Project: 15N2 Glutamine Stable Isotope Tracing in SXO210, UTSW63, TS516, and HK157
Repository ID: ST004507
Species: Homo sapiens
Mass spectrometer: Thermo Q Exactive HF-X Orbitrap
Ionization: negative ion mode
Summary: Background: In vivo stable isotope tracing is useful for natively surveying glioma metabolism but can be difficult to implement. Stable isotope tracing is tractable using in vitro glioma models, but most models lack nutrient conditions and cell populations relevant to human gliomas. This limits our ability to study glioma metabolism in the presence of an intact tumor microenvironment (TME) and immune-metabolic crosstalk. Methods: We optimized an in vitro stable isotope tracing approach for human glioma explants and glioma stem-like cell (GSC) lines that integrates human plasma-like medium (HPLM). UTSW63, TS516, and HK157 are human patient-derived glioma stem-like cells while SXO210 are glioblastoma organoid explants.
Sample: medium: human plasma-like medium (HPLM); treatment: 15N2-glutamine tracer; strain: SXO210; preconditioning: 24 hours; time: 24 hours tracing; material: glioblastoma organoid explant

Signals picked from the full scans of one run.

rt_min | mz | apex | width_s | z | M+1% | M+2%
2.30 | 313.129 | 2.1e5 | 10 | - | - | -
2.30 | 519.149 | 1.6e5 | 10 | - | - | -
2.30 | 341.281 | 1.4e5 | 9 | - | - | -
2.30 | 137.910 | 1.4e5 | 23 | - | - | -
2.30 | 153.092 | 1.3e5 | 7 | - | - | -
2.32 | 123.056 | 3.6e5 | 7 | - | - | -
2.32 | 257.006 | 3.3e5 | 7 | - | - | -
2.32 | 462.257 | 3.1e5 | 8 | - | - | -
2.32 | 463.265 | 2.8e5 | 23 | 2 | 70 | -
2.32 | 213.077 | 2.4e5 | 30 | - | - | -
2.32 | 133.087 | 2.2e5 | 5 | - | - | -
2.32 | 286.129 | 1.1e5 | 16 | - | - | -
2.34 | 121.040 | 6.5e5 | 5 | - | - | -
2.34 | 94.997 | 5.4e5 | 8 | - | - | -
2.34 | 95.025 | 3.5e5 | 6 | - | - | -
2.34 | 247.072 | 1.5e5 | 9 | - | - | -
2.34 | 113.036 | 1.4e5 | 13 | - | - | -
2.34 | 779.579 | 9.7e4 | 16 | - | - | -
2.34 | 229.144 | 9.3e4 | 8 | - | - | -
2.36 | 452.278 | 3.2e5 | 9 | - | - | -
2.36 | 391.285 | 2.6e5 | 11 | - | - | -
2.36 | 321.220 | 2.4e5 | 23 | - | - | -
2.36 | 271.228 | 1.5e5 | 26 | - | - | -
2.36 | 99.045 | 1.2e5 | 78 | - | - | -
2.38 | 285.126 | 4.6e5 | 19 | - | - | -
2.38 | 599.320 | 1.1e5 | 10 | - | - | -
2.38 | 152.071 | 9.7e4 | 13 | - | - | -
2.38 | 166.014 | 9.6e4 | 6 | - | - | -
2.40 | 112.052 | 1.3e5 | 35 | - | - | -
2.40 | 147.030 | 1.3e5 | 34 | - | - | -
2.40 | 87.618 | 9.4e4 | 27 | - | - | -
2.40 | 419.257 | 9.4e4 | 9 | - | - | -
2.40 | 859.534 | 9.3e4 | 13 | - | - | -
2.42 | 224.165 | 2.6e5 | 31 | - | - | -
2.42 | 452.338 | 1.7e5 | 17 | - | - | -
2.42 | 224.093 | 1.1e5 | 11 | - | - | -
2.42 | 226.108 | 1.1e5 | 55 | - | - | -
2.42 | 354.994 | 1.1e5 | 22 | - | - | -
2.44 | 450.359 | 2.5e5 | 15 | - | - | -
2.44 | 165.023 | 2.3e5 | 22 | - | - | -
2.44 | 161.894 | 1.2e5 | 39 | - | - | -
2.44 | 226.007 | 9.3e4 | 9 | - | - | -
2.44 | 279.163 | 8.3e4 | 15 | - | - | -
2.45 | 454.317 | 3.5e5 | 17 | - | - | -
2.45 | 164.035 | 3.5e5 | 33 | - | - | -
2.45 | 172.998 | 1.7e5 | 28 | - | - | -
2.45 | 135.029 | 1.5e5 | 21 | - | - | -
2.45 | 428.293 | 1.2e5 | 15 | - | - | -
2.45 | 87.010 | 1.0e5 | 14 | - | - | -
2.45 | 347.003 | 8.4e4 | 22 | - | - | -
2.45 | 124.004 | 8.1e4 | 7 | - | - | -
2.47 | 80.012 | 2.0e5 | 46 | - | - | -
2.47 | 150.989 | 1.4e5 | 90 | - | - | -
2.47 | 158.893 | 1.2e5 | 26 | - | - | -
2.47 | 89.044 | 1.0e5 | 15 | - | - | -
2.47 | 524.299 | 8.5e4 | 13 | - | - | -
2.47 | 858.525 | 7.5e4 | 13 | - | - | -
2.47 | 356.992 | 7.5e4 | 13 | - | - | -
2.47 | 150.002 | 6.8e4 | 5 | - | - | -
2.49 | 352.997 | 2.1e5 | 31 | - | - | -
2.49 | 120.038 | 1.4e5 | 64 | - | - | -
2.49 | 670.518 | 1.1e5 | 21 | - | - | -
2.49 | 122.072 | 9.1e4 | 9 | - | - | -
2.49 | 240.059 | 8.4e4 | 11 | - | - | -
2.49 | 101.080 | 6.5e4 | 18 | - | - | -
2.51 | 455.321 | 1.5e5 | 18 | - | - | -
2.51 | 133.992 | 1.4e5 | 27 | - | - | -
2.51 | 257.240 | 9.8e4 | 15 | - | - | -
2.51 | 124.040 | 7.8e4 | 10 | - | - | -
2.51 | 111.045 | 7.7e4 | 13 | - | - | -
2.53 | 163.040 | 1.5e5 | 33 | - | - | -
2.55 | 426.286 | 4.4e5 | 22 | 1 | 27 | -
2.55 | 422.328 | 3.2e5 | 14 | - | - | -
2.55 | 144.975 | 1.8e5 | 58 | - | - | -
2.55 | 857.517 | 1.3e5 | 40 | - | - | -
2.55 | 400.262 | 1.1e5 | 28 | - | - | -
2.55 | 88.988 | 9.9e4 | 14 | - | - | -
2.55 | 772.550 | 9.8e4 | 11 | - | - | -
2.55 | 163.065 | 9.1e4 | 17 | - | - | -
2.55 | 297.102 | 8.6e4 | 17 | - | - | -
2.55 | 125.061 | 8.6e4 | 17 | - | - | -
2.55 | 911.566 | 8.4e4 | 9 | - | - | -
2.55 | 163.100 | 8.2e4 | 16 | - | - | -
2.55 | 197.049 | 6.8e4 | 8 | - | - | -
2.55 | 154.014 | 6.5e4 | 15 | - | - | -
2.57 | 135.974 | 3.2e5 | 32 | - | - | -
2.57 | 100.985 | 3.0e5 | 40 | - | - | -
2.57 | 165.015 | 1.7e5 | 5 | - | - | -
2.57 | 76.983 | 1.6e5 | 83 | - | - | -
2.57 | 424.307 | 1.6e5 | 13 | - | - | -
2.57 | 137.937 | 9.1e4 | 15 | - | - | -
2.57 | 137.991 | 8.7e4 | 9 | - | - | -
2.57 | 197.958 | 6.7e4 | 25 | - | - | -
2.59 | 142.051 | 1.3e5 | 31 | - | - | -
2.59 | 262.034 | 1.2e5 | 18 | - | - | -
2.59 | 330.919 | 1.2e5 | 42 | - | - | -
2.59 | 74.962 | 1.1e5 | 58 | - | - | -
2.59 | 255.237 | 1.1e5 | 11 | - | - | -
2.59 | 146.046 | 1.1e5 | 21 | - | - | -
2.59 | 162.960 | 9.9e4 | 24 | - | - | -
2.59 | 229.071 | 8.6e4 | 9 | - | - | -
2.59 | 153.056 | 5.8e4 | 11 | - | - | -
2.61 | 165.058 | 4.7e5 | 18 | - | - | -
2.61 | 165.015 | 1.7e5 | 28 | - | - | -
2.61 | 167.037 | 1.2e5 | 55 | - | - | -
2.61 | 291.160 | 1.1e5 | 34 | - | - | -
2.61 | 104.004 | 8.3e4 | 10 | - | - | -
2.61 | 248.085 | 7.3e4 | 13 | - | - | -
2.61 | 199.134 | 6.1e4 | 6 | - | - | -
2.63 | 135.942 | 2.4e5 | 21 | - | - | -
2.63 | 156.895 | 1.8e5 | 31 | - | - | -
2.63 | 833.518 | 1.3e5 | 15 | - | - | -
2.63 | 158.127 | 9.4e4 | 14 | - | - | -
2.63 | 167.026 | 7.4e4 | 6 | - | - | -
2.64 | 109.041 | 1.1e5 | 35 | - | - | -
2.64 | 259.118 | 8.8e4 | 24 | - | - | -
2.64 | 292.891 | 7.1e4 | 16 | - | - | -
2.66 | 125.035 | 1.1e5 | 33 | - | - | -
2.66 | 240.871 | 7.6e4 | 6 | - | - | -
2.66 | 127.076 | 7.4e4 | 15 | - | - | -
2.66 | 299.259 | 6.4e4 | 8 | - | - | -
2.68 | 106.041 | 2.8e5 | 10 | - | - | -
2.68 | 156.066 | 1.4e5 | 120 | - | - | -
2.68 | 185.112 | 1.0e5 | 10 | - | - | -
2.68 | 154.998 | 8.6e4 | 9 | - | - | -
2.68 | 194.988 | 8.1e4 | 17 | - | - | -
2.68 | 153.092 | 7.3e4 | 13 | - | - | -
2.68 | 112.004 | 6.5e4 | 10 | - | - | -
2.68 | 113.952 | 5.8e4 | 17 | - | - | -
2.70 | 160.949 | 2.4e5 | 71 | - | - | -
2.70 | 183.066 | 1.5e5 | 31 | - | - | -
2.70 | 856.511 | 1.1e5 | 27 | - | - | -
2.70 | 179.038 | 1.0e5 | 15 | - | - | -
2.70 | 377.142 | 9.9e4 | 50 | - | - | -
2.70 | 153.030 | 9.4e4 | 18 | - | - | -
2.70 | 124.001 | 8.9e4 | 10 | - | - | -
2.70 | 266.011 | 7.5e4 | 7 | - | - | -
2.72 | 139.040 | 6.4e4 | 9 | - | - | -
2.72 | 240.059 | 6.2e4 | 15 | - | - | -
2.74 | 79.957 | 2.8e5 | 36 | - | - | -
2.74 | 87.020 | 1.5e5 | 15 | - | - | -
2.74 | 165.024 | 1.3e5 | 23 | - | - | -
2.74 | 105.019 | 1.3e5 | 45 | - | - | -
2.74 | 162.956 | 9.7e4 | 22 | - | - | -
2.74 | 119.037 | 9.1e4 | 18 | - | - | -
2.74 | 78.919 | 7.1e4 | 29 | - | - | -
2.76 | 200.912 | 1.4e5 | 91 | - | - | -
2.76 | 226.007 | 1.0e5 | 9 | - | - | -
2.76 | 269.103 | 8.5e4 | 29 | - | - | -
2.76 | 163.023 | 5.1e4 | 7 | - | - | -
2.78 | 83.025 | 3.0e5 | 7 | - | - | -
2.78 | 258.921 | 2.7e5 | 35 | - | - | -
2.78 | 184.938 | 2.5e5 | 86 | - | - | -
2.78 | 116.959 | 1.4e5 | 49 | - | - | -
2.78 | 137.910 | 1.4e5 | 14 | - | - | -
2.78 | 166.014 | 1.3e5 | 21 | - | - | -
2.78 | 137.991 | 9.9e4 | 7 | - | - | -
2.78 | 336.898 | 9.2e4 | 8 | - | - | -
2.78 | 473.207 | 8.2e4 | 13 | - | - | -
2.78 | 244.982 | 6.6e4 | 16 | - | - | -
2.78 | 126.905 | 5.8e4 | 8 | - | - | -
2.80 | 194.906 | 3.7e5 | 19 | - | - | -
2.80 | 198.954 | 3.2e5 | 23 | - | - | -
2.80 | 84.991 | 1.7e5 | 17 | - | - | -
2.80 | 75.962 | 1.5e5 | 63 | - | - | -
2.80 | 156.944 | 1.0e5 | 15 | - | - | -
2.80 | 71.014 | 9.7e4 | 23 | - | - | -
2.82 | 135.915 | 2.9e5 | 7 | - | - | -
2.82 | 164.979 | 1.9e5 | 8 | - | - | -
2.82 | 168.999 | 1.9e5 | 56 | - | - | -
2.82 | 154.966 | 1.4e5 | 10 | - | - | -
2.82 | 142.996 | 1.0e5 | 38 | - | - | -
2.82 | 248.973 | 9.3e4 | 17 | - | - | -
2.82 | 101.042 | 5.7e4 | 13 | - | - | -
2.83 | 223.028 | 4.0e5 | 78 | - | - | -
2.83 | 221.082 | 3.4e5 | 62 | - | - | -
2.83 | 99.020 | 9.8e4 | 19 | - | - | -
2.83 | 185.112 | 9.4e4 | 17 | - | - | -
2.83 | 141.056 | 8.7e4 | 27 | - | - | -
2.83 | 422.186 | 8.7e4 | 17 | - | - | -
2.83 | 196.900 | 5.9e4 | 16 | - | - | -
2.85 | 88.040 | 1.3e5 | 59 | - | - | -
2.85 | 178.054 | 1.2e5 | 93 | - | - | -
2.85 | 248.057 | 1.1e5 | 90 | - | - | -
2.85 | 202.907 | 1.1e5 | 8 | - | - | -
2.85 | 116.962 | 1.1e5 | 39 | - | - | -
2.85 | 228.205 | 9.1e4 | 7 | - | - | -
2.85 | 161.957 | 7.5e4 | 9 | - | - | -
2.87 | 155.037 | 1.4e5 | 32 | - | - | -
2.87 | 188.939 | 1.1e5 | 58 | - | - | -
2.87 | 166.094 | 1.0e5 | 87 | - | - | -
2.87 | 864.570 | 1.0e5 | 13 | - | - | -
2.87 | 149.024 | 9.7e4 | 32 | - | - | -
2.87 | 161.045 | 8.2e4 | 8 | - | - | -
2.89 | 794.552 | 1.1e5 | 38 | - | - | -
2.89 | 198.905 | 1.1e5 | 23 | - | - | -
2.89 | 127.001 | 9.8e4 | 43 | - | - | -
2.89 | 103.957 | 6.2e4 | 14 | - | - | -
2.91 | 79.957 | 2.7e5 | 5 | - | - | -
2.91 | 139.975 | 2.0e5 | 35 | - | - | -
2.91 | 776.560 | 1.3e5 | 27 | - | - | -
2.91 | 138.937 | 1.2e5 | 92 | - | - | -
2.91 | 122.967 | 1.1e5 | 30 | - | - | -
2.91 | 105.936 | 1.0e5 | 8 | - | - | -
2.91 | 228.932 | 9.5e4 | 11 | - | - | -
2.91 | 141.092 | 9.2e4 | 16 | - | - | -
2.91 | 257.925 | 8.9e4 | 22 | - | - | -
2.91 | 342.135 | 7.0e4 | 15 | - | - | -
2.91 | 325.192 | 6.9e4 | 10 | - | - | -
2.93 | 135.915 | 3.7e5 | 39 | - | - | -
2.93 | 194.940 | 2.2e5 | 69 | - | - | -
2.93 | 76.957 | 1.8e5 | 41 | - | - | -
2.93 | 300.026 | 1.6e5 | 55 | - | - | -
2.93 | 139.978 | 1.4e5 | 57 | - | - | -
2.93 | 224.013 | 1.4e5 | 74 | - | - | -
2.93 | 170.101 | 1.2e5 | 54 | - | - | -
2.93 | 270.935 | 1.1e5 | 21 | - | - | -
2.93 | 137.996 | 8.7e4 | 14 | - | - | -
2.93 | 214.939 | 8.1e4 | 19 | - | - | -
2.95 | 156.998 | 4.5e5 | 50 | - | - | -
2.95 | 453.232 | 1.6e5 | 46 | - | - | -
2.95 | 311.295 | 8.6e4 | 17 | - | - | -
2.95 | 72.009 | 7.3e4 | 17 | - | - | -
2.95 | 240.969 | 7.1e4 | 23 | - | - | -
2.95 | 354.994 | 6.4e4 | 10 | - | - | -
2.97 | 152.986 | 4.1e5 | 17 | - | - | -
2.97 | 225.269 | 2.2e5 | 16 | - | - | -
2.97 | 79.957 | 2.0e5 | 7 | - | - | -
2.97 | 168.020 | 1.6e5 | 103 | - | - | -
2.97 | 155.947 | 1.4e5 | 46 | - | - | -
2.97 | 297.101 | 1.2e5 | 11 | - | - | -
2.97 | 154.014 | 8.6e4 | 16 | - | - | -
2.97 | 255.229 | 8.6e4 | 16 | - | - | -
2.97 | 283.137 | 7.6e4 | 16 | - | - | -
2.97 | 211.134 | 6.0e4 | 7 | - | - | -
2.99 | 213.964 | 5.2e5 | 11 | - | - | -
2.99 | 187.001 | 1.9e5 | 46 | - | - | -
2.99 | 301.023 | 1.5e5 | 33 | - | - | -
2.99 | 422.186 | 9.9e4 | 10 | - | - | -
2.99 | 167.025 | 6.9e4 | 10 | - | - | -
2.99 | 163.076 | 6.8e4 | 6 | - | - | -
3.01 | 196.065 | 4.8e5 | 40 | - | - | -
3.01 | 179.989 | 1.5e5 | 55 | - | - | -
3.01 | 227.129 | 1.2e5 | 22 | - | - | -
3.01 | 124.007 | 1.1e5 | 33 | - | - | -
3.01 | 186.933 | 1.0e5 | 63 | - | - | -
3.01 | 153.030 | 9.4e4 | 11 | - | - | -
3.03 | 293.179 | 2.2e5 | 40 | - | - | -
3.03 | 104.072 | 2.1e5 | 21 | - | - | -
3.03 | 157.006 | 1.8e5 | 59 | - | - | -
3.03 | 341.179 | 7.8e4 | 21 | - | - | -
3.04 | 77.970 | 4.1e5 | 68 | - | - | -
3.04 | 135.916 | 3.0e5 | 6 | - | - | -
3.04 | 192.088 | 2.0e5 | 22 | - | - | -
3.04 | 158.970 | 1.2e5 | 24 | - | - | -
3.04 | 165.059 | 1.1e5 | 15 | - | - | -
3.06 | 132.066 | 2.7e5 | 17 | - | - | -
3.06 | 137.943 | 1.8e5 | 11 | - | - | -
3.06 | 248.054 | 1.6e5 | 93 | - | - | -
3.06 | 259.118 | 1.2e5 | 16 | - | - | -
3.06 | 124.003 | 6.1e4 | 15 | - | - | -
3.08 | 204.913 | 3.1e5 | 86 | - | - | -
3.08 | 79.957 | 2.2e5 | 5 | - | - | -
3.08 | 132.954 | 1.4e5 | 57 | - | - | -
3.08 | 246.039 | 1.3e5 | 8 | - | - | -
3.08 | 374.044 | 1.3e5 | 51 | - | - | -
3.08 | 194.988 | 1.1e5 | 7 | - | - | -
3.08 | 108.902 | 9.5e4 | 22 | - | - | -
3.08 | 862.553 | 7.5e4 | 8 | - | - | -
3.08 | 822.579 | 7.2e4 | 10 | - | - | -
3.10 | 167.057 | 4.3e5 | 91 | - | - | -
3.10 | 135.947 | 4.1e5 | 6 | - | - | -
3.10 | 778.576 | 1.0e5 | 33 | - | - | -
3.10 | 103.040 | 9.2e4 | 24 | - | - | -
3.10 | 202.903 | 9.0e4 | 27 | - | - | -
3.10 | 167.026 | 7.3e4 | 8 | - | - | -
3.10 | 239.112 | 7.0e4 | 18 | - | - | -
3.12 | 333.091 | 6.3e5 | 17 | 1 | 18 | -
3.12 | 122.022 | 2.3e5 | 54 | - | - | -
3.12 | 106.041 | 2.2e5 | 13 | - | - | -
3.12 | 151.903 | 2.0e5 | 19 | - | - | -
3.12 | 220.887 | 1.9e5 | 57 | - | - | -
3.12 | 155.005 | 1.8e5 | 6 | - | - | -
3.12 | 341.196 | 1.6e5 | 40 | - | - | -
3.12 | 102.056 | 1.5e5 | 24 | - | - | -
3.12 | 313.175 | 1.2e5 | 14 | - | - | -
3.12 | 198.905 | 1.1e5 | 17 | - | - | -
3.12 | 749.532 | 1.0e5 | 57 | - | - | -
3.12 | 298.943 | 9.1e4 | 14 | - | - | -
3.12 | 262.976 | 6.7e4 | 13 | - | - | -
3.12 | 742.540 | 6.4e4 | 11 | - | - | -
3.14 | 135.975 | 3.1e5 | 48 | - | - | -
3.14 | 165.015 | 2.0e5 | 30 | - | - | -
3.14 | 135.942 | 2.0e5 | 19 | - | - | -
3.14 | 288.058 | 1.8e5 | 75 | - | - | -
3.14 | 255.239 | 1.2e5 | 19 | - | - | -
3.14 | 375.042 | 8.9e4 | 45 | - | - | -
3.16 | 447.064 | 1.3e5 | 67 | - | - | -
3.16 | 214.939 | 9.2e4 | 7 | - | - | -
3.16 | 337.236 | 9.2e4 | 19 | - | - | -
3.16 | 241.574 | 7.3e4 | 17 | - | - | -
3.16 | 202.907 | 6.6e4 | 7 | - | - | -
3.18 | 155.004 | 4.7e5 | 115 | - | - | -
3.18 | 170.997 | 3.6e5 | 66 | - | - | -
3.18 | 289.101 | 1.9e5 | 15 | - | - | -
3.18 | 183.012 | 1.4e5 | 58 | - | - | -
3.18 | 267.144 | 1.3e5 | 21 | - | - | -
3.18 | 137.996 | 9.5e4 | 8 | - | - | -
3.18 | 158.989 | 9.4e4 | 8 | - | - | -
3.18 | 126.031 | 7.4e4 | 9 | - | - | -
3.18 | 197.155 | 6.9e4 | 11 | - | - | -
3.18 | 154.015 | 6.2e4 | 8 | - | - | -
3.18 | 254.103 | 6.1e4 | 13 | - | - | -
3.20 | 94.977 | 3.2e5 | 13 | - | - | -
3.20 | 284.096 | 2.5e5 | 37 | - | - | -
3.20 | 192.957 | 2.2e5 | 53 | - | - | -
3.20 | 166.014 | 1.3e5 | 23 | - | - | -
3.20 | 175.061 | 9.5e4 | 19 | - | - | -
3.20 | 116.043 | 8.9e4 | 16 | - | - | -
3.20 | 172.916 | 7.5e4 | 18 | - | - | -
3.20 | 239.129 | 6.9e4 | 11 | - | - | -
3.20 | 209.095 | 6.2e4 | 16 | - | - | -
3.22 | 232.924 | 5.2e5 | 7 | - | - | -
3.22 | 232.979 | 2.5e5 | 13 | - | - | -
3.22 | 173.118 | 2.4e5 | 46 | - | - | -
3.22 | 116.972 | 1.2e5 | 31 | - | - | -
3.22 | 109.041 | 1.2e5 | 13 | - | - | -
3.22 | 291.160 | 1.0e5 | 49 | - | - | -
3.22 | 846.623 | 8.8e4 | 29 | - | - | -
3.22 | 325.166 | 8.7e4 | 11 | - | - | -
3.22 | 292.891 | 8.4e4 | 27 | - | - | -
3.22 | 297.101 | 7.0e4 | 6 | - | - | -
3.23 | 85.004 | 5.3e5 | 264 | - | - | -
3.23 | 144.992 | 3.1e5 | 170 | - | - | -
3.23 | 129.092 | 2.5e5 | 43 | - | - | -
3.23 | 141.056 | 1.1e5 | 29 | - | - | -
3.23 | 147.066 | 9.3e4 | 15 | - | - | -
3.23 | 152.939 | 8.4e4 | 23 | - | - | -
3.23 | 133.992 | 7.8e4 | 6 | - | - | -
3.23 | 228.205 | 7.6e4 | 24 | - | - | -
3.23 | 294.179 | 6.2e4 | 7 | - | - | -
3.25 | 196.065 | 5.5e5 | 17 | - | - | -
3.25 | 246.057 | 5.4e5 | 99 | - | - | -
3.25 | 164.980 | 2.8e5 | 50 | - | - | -
3.25 | 185.118 | 1.7e5 | 46 | - | - | -
3.25 | 135.949 | 1.7e5 | 11 | - | - | -
3.25 | 151.903 | 1.2e5 | 11 | - | - | -
3.25 | 155.038 | 1.2e5 | 14 | - | - | -
3.25 | 137.911 | 1.1e5 | 21 | - | - | -
3.25 | 166.095 | 7.5e4 | 22 | - | - | -
3.25 | 153.900 | 7.2e4 | 11 | - | - | -
3.25 | 122.035 | 6.7e4 | 19 | - | - | -
3.27 | 180.033 | 3.5e5 | 29 | - | - | -
3.27 | 141.924 | 1.2e5 | 8 | - | - | -
3.27 | 105.019 | 1.1e5 | 27 | - | - | -
3.27 | 311.295 | 1.1e5 | 21 | - | - | -
3.27 | 244.997 | 9.0e4 | 11 | - | - | -
3.27 | 121.054 | 8.0e4 | 66 | - | - | -
3.27 | 165.068 | 7.9e4 | 6 | - | - | -
3.27 | 182.915 | 7.5e4 | 18 | - | - | -
3.27 | 133.066 | 6.1e4 | 11 | - | - | -
3.29 | 194.937 | 1.5e5 | 29 | - | - | -
3.29 | 301.217 | 1.2e5 | 35 | - | - | -
3.29 | 109.004 | 9.0e4 | 19 | - | - | -
3.31 | 145.087 | 2.2e5 | 11 | - | - | -
3.31 | 155.037 | 1.6e5 | 47 | - | - | -
3.31 | 172.929 | 1.6e5 | 37 | - | - | -
3.31 | 94.987 | 1.5e5 | 59 | - | - | -
3.31 | 277.144 | 1.4e5 | 75 | - | - | -
3.31 | 285.271 | 1.4e5 | 26 | - | - | -
3.31 | 254.961 | 1.3e5 | 79 | - | - | -
3.31 | 103.957 | 1.0e5 | 37 | - | - | -
3.31 | 146.046 | 9.3e4 | 35 | - | - | -
3.31 | 175.098 | 6.7e4 | 10 | - | - | -
3.33 | 173.949 | 2.2e5 | 45 | - | - | -
3.33 | 279.163 | 1.4e5 | 61 | - | - | -
3.33 | 217.072 | 1.2e5 | 24 | - | - | -
3.33 | 271.228 | 1.2e5 | 45 | - | - | -
3.33 | 217.014 | 1.2e5 | 35 | - | - | -
3.33 | 309.153 | 9.3e4 | 21 | - | - | -
3.35 | 156.005 | 3.1e5 | 67 | - | - | -
3.35 | 130.957 | 3.1e5 | 80 | - | - | -
3.35 | 154.966 | 1.7e5 | 53 | - | - | -
3.35 | 199.134 | 1.3e5 | 56 | - | - | -
3.35 | 381.203 | 1.1e5 | 11 | - | - | -
3.35 | 163.004 | 1.1e5 | 8 | - | - | -
3.35 | 616.471 | 1.1e5 | 21 | - | - | -
3.35 | 305.248 | 8.9e4 | 5 | - | - | -
3.35 | 283.258 | 8.6e4 | 11 | - | - | -
3.35 | 159.030 | 7.5e4 | 14 | - | - | -
3.35 | 99.020 | 6.2e4 | 16 | - | - | -
3.37 | 238.108 | 5.2e5 | 57 | - | - | -
3.37 | 167.071 | 2.1e5 | 41 | - | - | -
3.37 | 308.187 | 2.1e5 | 50 | - | - | -
3.37 | 165.015 | 1.7e5 | 9 | - | - | -
3.37 | 173.963 | 1.7e5 | 71 | - | - | -
3.37 | 358.187 | 1.6e5 | 19 | - | - | -
3.37 | 141.092 | 1.2e5 | 34 | - | - | -
3.37 | 159.103 | 1.1e5 | 46 | - | - | -
3.37 | 728.560 | 8.8e4 | 10 | - | - | -
